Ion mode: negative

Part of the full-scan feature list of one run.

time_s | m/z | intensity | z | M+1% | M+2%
349 | 889.343 | 3.5e1 | - | - | -
351 | 619.275 | 2.2e2 | - | - | -
351 | 544.183 | 4.2e1 | - | - | -
353 | 585.226 | 2.8e1 | - | - | -
354 | 482.193 | 3.7e1 | - | - | -
355 | 519.317 | 9.3e1 | - | - | -
355 | 851.335 | 5.4e1 | - | - | -
357 | 466.198 | 4.2e1 | - | - | -
357 | 645.253 | 4.1e1 | - | - | -
358 | 634.263 | 8.8e1 | - | - | -
358 | 649.263 | 6.8e1 | - | - | -
359 | 631.243 | 2.8e2 | 1 | 30 | -
359 | 587.250 | 1.2e2 | - | - | -
359 | 527.178 | 8.5e1 | - | - | -
359 | 634.254 | 7.8e1 | - | - | -
359 | 615.246 | 6.5e1 | - | - | -
359 | 571.259 | 4.8e1 | - | - | -
359 | 837.328 | 4.3e1 | - | - | -
359 | 687.165 | 4.1e1 | - | - | -
360 | 353.103 | 1.9e2 | - | - | -
360 | 693.257 | 2.8e1 | - | - | -
361 | 487.126 | 1.9e2 | - | - | -
361 | 371.112 | 1.4e2 | - | - | -
361 | 648.269 | 6.7e1 | - | - | -
362 | 663.261 | 1.3e2 | - | - | -
362 | 160.893 | 4.9e1 | - | - | -
363 | 619.280 | 1.5e2 | - | - | -
363 | 455.119 | 9.5e1 | 1 | 29 | -
363 | 621.269 | 3.8e1 | - | - | -
363 | 635.256 | 3.6e1 | - | - | -
364 | 661.251 | 3.9e2 | - | - | -
364 | 473.108 | 2.8e1 | - | - | -
365 | 617.262 | 1.5e2 | 1 | 44 | -
365 | 404.133 | 1.1e2 | - | - | -
365 | 339.110 | 5.4e1 | - | - | -
366 | 673.166 | 4.6e1 | - | - | -
366 | 164.897 | 2.8e1 | - | - | -
367 | 805.298 | 2.8e1 | - | - | -
368 | 640.110 | 4.9e1 | - | - | -
368 | 561.328 | 3.7e1 | - | - | -
